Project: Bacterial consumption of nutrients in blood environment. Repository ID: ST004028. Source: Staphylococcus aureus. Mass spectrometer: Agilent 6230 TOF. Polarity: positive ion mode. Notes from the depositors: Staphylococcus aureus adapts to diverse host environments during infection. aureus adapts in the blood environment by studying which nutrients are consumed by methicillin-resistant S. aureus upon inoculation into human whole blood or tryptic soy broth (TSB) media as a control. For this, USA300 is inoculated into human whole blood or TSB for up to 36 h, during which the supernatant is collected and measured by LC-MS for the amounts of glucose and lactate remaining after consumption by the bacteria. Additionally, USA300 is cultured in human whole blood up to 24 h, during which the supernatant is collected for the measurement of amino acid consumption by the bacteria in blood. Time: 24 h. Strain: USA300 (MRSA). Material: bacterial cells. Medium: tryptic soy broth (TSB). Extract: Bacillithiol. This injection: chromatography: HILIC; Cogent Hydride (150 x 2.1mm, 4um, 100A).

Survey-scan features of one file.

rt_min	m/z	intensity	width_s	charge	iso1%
2.52	176.098	1.6e4	9	-	-
2.52	127.085	7.0e3	8	-	-
2.52	825.447	6.8e3	21	-	-
2.52	310.124	5.8e3	10	-	-
2.53	740.546	3.4e4	53	1	47
2.53	723.517	2.0e4	60	1	48
2.53	187.108	9.9e3	5	-	-
2.53	660.315	9.3e3	70	-	-
2.53	179.164	9.3e3	100	-	-
2.53	388.258	8.7e3	39	-	-
2.53	299.130	8.5e3	16	-	-
2.53	200.194	6.8e3	32	-	-
2.53	226.188	6.4e3	21	-	-
2.53	479.284	6.2e3	12	-	-
2.53	57.070	5.9e3	21	-	-
2.55	205.067	2.3e4	38	-	-
2.55	103.090	1.8e4	85	-	-
2.55	518.350	1.3e4	51	-	-
2.55	340.342	1.1e4	96	-	-
2.55	410.207	1.0e4	15	-	-
2.55	339.137	7.6e3	10	-	-
2.55	575.417	7.6e3	35	-	-
2.55	795.329	5.9e3	83	-	-
2.57	767.484	1.8e4	28	1	43
2.57	553.515	1.2e4	51	-	-
2.57	341.246	8.4e3	15	-	-
2.57	432.281	6.5e3	11	-	-
2.57	611.632	6.4e3	40	-	-
2.57	80.948	6.2e3	18	-	-
2.57	454.217	6.2e3	33	-	-
2.57	486.285	6.1e3	24	-	-
2.58	236.119	4.0e4	14	1	14
2.58	472.174	1.2e4	13	-	-
2.58	182.124	1.1e4	4	-	-
2.58	170.155	9.9e3	34	-	-
2.58	700.239	9.8e3	17	-	-
2.58	536.216	8.5e3	8	-	-
2.58	273.166	6.8e3	13	-	-
2.58	638.659	6.1e3	36	-	-
2.60	471.163	5.3e4	15	-	-
2.60	167.084	3.2e4	7	-	-
2.60	257.122	2.9e4	13	-	-
2.60	149.115	2.7e4	10	-	-
2.60	62.050	1.9e4	88	-	-
2.60	342.342	1.5e4	66	-	-
2.60	565.553	1.3e4	11	-	-
2.60	521.339	1.3e4	10	-	-
2.60	258.108	1.1e4	5	-	-
2.60	151.128	9.4e3	8	-	-
2.60	350.627	6.6e3	7	-	-
2.60	722.219	6.1e3	7	-	-
2.62	145.100	1.7e4	8	-	-
2.62	325.051	1.6e4	40	-	-
2.62	174.150	9.7e3	109	-	-
2.62	338.158	8.1e3	10	-	-
2.62	521.418	6.6e3	25	-	-
2.62	449.256	6.0e3	24	-	-
2.63	464.355	1.8e4	53	-	-
2.63	85.082	1.2e4	123	-	-
2.63	397.223	7.9e3	20	-	-
2.63	358.230	6.8e3	22	-	-
2.63	701.332	6.3e3	36	-	-
2.63	267.104	6.0e3	5	-	-
2.65	249.164	4.7e4	9	-	-
2.65	297.109	2.4e4	13	-	-
2.65	228.196	2.0e4	4	-	-
2.65	360.135	1.9e4	12	-	-
2.65	420.159	1.4e4	14	-	-
2.65	449.192	1.0e4	23	-	-
2.65	129.057	9.3e3	22	-	-
2.65	356.327	8.9e3	5	-	-
2.65	290.189	8.7e3	7	-	-
2.65	525.236	8.2e3	52	-	-
2.65	250.171	7.7e3	7	-	-
2.65	351.156	7.1e3	7	-	-
2.67	300.271	3.9e4	9	1	19
2.67	463.331	2.0e4	10	-	-
2.67	135.117	1.2e4	168	-	-
2.67	212.110	1.1e4	9	-	-
2.67	310.203	9.4e3	51	-	-
2.67	578.387	7.5e3	88	-	-
2.67	465.366	6.4e3	28	-	-
2.68	293.130	4.3e4	10	-	-
2.68	271.143	1.7e4	11	-	-
2.68	402.188	6.6e3	44	-	-
2.70	300.113	3.4e4	9	-	-
2.70	431.246	8.2e3	7	-	-
2.70	294.125	7.6e3	4	-	-
2.72	503.192	3.4e4	14	1	32
2.72	400.317	1.1e4	36	-	-
2.72	533.369	8.1e3	9	-	-
2.73	300.207	2.0e4	11	-	-
2.73	521.204	1.6e4	6	-	-
2.73	511.210	1.2e4	14	-	-
2.73	520.333	7.5e3	10	-	-
2.73	437.227	7.3e3	7	-	-
2.73	295.215	6.0e3	12	-	-
2.75	306.165	3.2e4	59	-	-
2.75	205.078	2.0e4	5	-	-
2.75	135.109	1.2e4	12	-	-
